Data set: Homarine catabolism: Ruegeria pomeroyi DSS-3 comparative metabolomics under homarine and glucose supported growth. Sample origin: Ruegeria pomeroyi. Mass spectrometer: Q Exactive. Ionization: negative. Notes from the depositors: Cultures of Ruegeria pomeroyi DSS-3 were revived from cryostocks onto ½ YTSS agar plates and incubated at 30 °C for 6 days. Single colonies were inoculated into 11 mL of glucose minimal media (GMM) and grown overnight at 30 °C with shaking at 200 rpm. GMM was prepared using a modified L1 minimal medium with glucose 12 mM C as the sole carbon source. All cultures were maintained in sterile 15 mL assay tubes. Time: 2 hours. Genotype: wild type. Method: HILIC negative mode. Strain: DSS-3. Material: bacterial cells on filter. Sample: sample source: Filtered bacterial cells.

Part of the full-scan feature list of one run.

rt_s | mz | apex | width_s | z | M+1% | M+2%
1022 | 108.019 | 1.1e5 | 9 | - | - | -
1022 | 90.008 | 6.9e4 | 11 | - | - | -
1022 | 98.035 | 4.2e4 | 102 | - | - | -
1022 | 162.078 | 4.0e4 | 17 | - | - | -
1022 | 82.048 | 3.7e4 | 29 | - | - | -
1022 | 156.996 | 3.6e4 | 19 | - | - | -
1023 | 280.905 | 3.4e4 | 102 | - | - | -
1025 | 61.017 | 1.6e5 | 8 | - | - | -
1025 | 156.056 | 3.3e4 | 6 | - | - | -
1026 | 66.008 | 1.5e5 | 8 | - | - | -
1026 | 69.008 | 7.7e4 | 9 | - | - | -
1026 | 76.987 | 5.1e4 | 11 | - | - | -
1029 | 117.018 | 9.8e4 | 37 | - | - | -
1030 | 68.994 | 3.3e4 | 11 | - | - | -
1031 | 61.026 | 3.7e4 | 13 | - | - | -
1032 | 164.082 | 3.8e4 | 42 | - | - | -
1032 | 120.019 | 3.4e4 | 41 | - | - | -
1033 | 96.959 | 4.0e5 | 21 | - | - | -
1033 | 122.035 | 1.8e5 | 17 | - | - | -
1033 | 61.007 | 4.7e4 | 17 | - | - | -
1033 | 135.030 | 3.4e4 | 26 | - | - | -
1035 | 134.981 | 6.7e4 | 157 | - | - | -
1038 | 201.077 | 3.6e4 | 34 | - | - | -
1040 | 194.939 | 4.1e4 | 14 | - | - | -
1041 | 61.017 | 1.3e5 | 10 | - | - | -
1041 | 190.974 | 6.3e4 | 75 | - | - | -
1042 | 61.018 | 7.5e4 | 10 | - | - | -
1042 | 61.004 | 6.0e4 | 12 | - | - | -
1043 | 112.039 | 3.7e4 | 42 | - | - | -
1044 | 91.029 | 3.8e5 | 48 | - | - | -
1044 | 185.082 | 4.6e4 | 6 | - | - | -
1044 | 141.965 | 3.3e4 | 57 | - | - | -
1045 | 61.002 | 8.0e4 | 18 | - | - | -
1045 | 134.046 | 4.5e4 | 49 | - | - | -
1045 | 188.057 | 3.3e4 | 4 | - | - | -
1047 | 61.026 | 3.4e4 | 14 | - | - | -
1049 | 81.045 | 4.0e5 | 5 | 1 | 5 | -
1049 | 188.954 | 4.2e4 | 94 | - | - | -
1050 | 61.006 | 4.5e4 | 32 | - | - | -
1051 | 105.935 | 3.7e4 | 33 | - | - | -
1051 | 227.274 | 3.3e4 | 36 | - | - | -
1053 | 80.964 | 3.7e5 | 23 | - | - | -
1053 | 61.019 | 5.0e4 | 16 | - | - | -
1053 | 174.973 | 3.5e4 | 11 | - | - | -
1054 | 201.077 | 4.7e4 | 5 | - | - | -
1054 | 214.933 | 3.7e4 | 128 | - | - | -
1055 | 96.976 | 1.7e5 | 28 | - | - | -
1056 | 96.959 | 3.7e5 | 15 | - | - | -
1058 | 126.030 | 3.4e4 | 24 | - | - | -
1059 | 61.011 | 3.6e4 | 15 | - | - | -
1060 | 61.027 | 4.2e4 | 18 | - | - | -
1060 | 72.008 | 3.8e4 | 31 | - | - | -
1061 | 184.062 | 4.2e4 | 56 | - | - | -
1062 | 202.073 | 5.4e4 | 28 | - | - | -
1062 | 151.050 | 4.4e4 | 10 | - | - | -
1064 | 61.020 | 4.9e4 | 22 | - | - | -
1064 | 164.082 | 3.9e4 | 15 | - | - | -
1065 | 227.274 | 3.7e4 | 23 | - | - | -
1065 | 179.057 | 3.4e4 | 23 | - | - | -
1068 | 61.017 | 1.9e5 | 5 | - | - | -
1069 | 81.045 | 3.9e5 | 5 | - | - | -
1069 | 69.008 | 5.8e4 | 40 | - | - | -
1069 | 185.082 | 3.3e4 | 9 | - | - | -
1071 | 119.060 | 3.9e4 | 33 | - | - | -
1075 | 122.035 | 2.4e5 | 19 | - | - | -
1075 | 66.008 | 1.3e5 | 6 | - | - | -
1075 | 108.019 | 1.0e5 | 11 | - | - | -
1075 | 141.000 | 5.0e4 | 76 | - | - | -
1075 | 76.987 | 4.9e4 | 11 | - | - | -
1075 | 94.003 | 4.4e4 | 13 | - | - | -
1075 | 160.062 | 4.3e4 | 16 | - | - | -
1075 | 235.121 | 3.6e4 | 34 | - | - | -
1075 | 154.061 | 3.4e4 | 22 | - | - | -
1076 | 80.964 | 3.1e5 | 9 | - | - | -
1076 | 96.976 | 1.6e5 | 186 | - | - | -
1080 | 151.050 | 4.3e4 | 19 | - | - | -
1080 | 120.019 | 4.0e4 | 24 | - | - | -
1081 | 214.081 | 7.9e4 | 39 | - | - | -
1081 | 67.029 | 5.5e4 | 116 | - | - | -
1081 | 144.974 | 3.3e4 | 36 | - | - | -
1082 | 174.066 | 4.1e4 | 17 | - | - | -
1083 | 76.969 | 4.0e5 | 14 | - | - | -
1084 | 61.016 | 1.9e5 | 7 | - | - | -
1085 | 80.964 | 3.0e5 | 4 | - | - | -
1085 | 140.965 | 1.5e5 | 322 | - | - | -
1085 | 61.004 | 5.3e4 | 26 | - | - | -
1085 | 191.057 | 3.4e4 | 18 | - | - | -
1085 | 210.078 | 3.4e4 | 7 | - | - | -
1086 | 61.017 | 1.5e5 | 7 | - | - | -
1088 | 61.007 | 4.0e4 | 32 | - | - | -
1088 | 183.067 | 3.6e4 | 12 | - | - | -
1090 | 122.035 | 2.9e5 | 5 | - | - | -
1090 | 108.019 | 1.4e5 | 4 | - | - | -
1090 | 72.008 | 4.5e4 | 47 | - | - | -
1090 | 185.082 | 4.2e4 | 31 | - | - | -
1090 | 104.024 | 3.5e4 | 12 | - | - | -
1090 | 119.060 | 3.4e4 | 18 | - | - | -
1092 | 61.008 | 4.4e4 | 16 | - | - | -
1095 | 61.027 | 3.9e4 | 20 | - | - | -
1096 | 61.018 | 1.9e5 | 5 | - | - | -
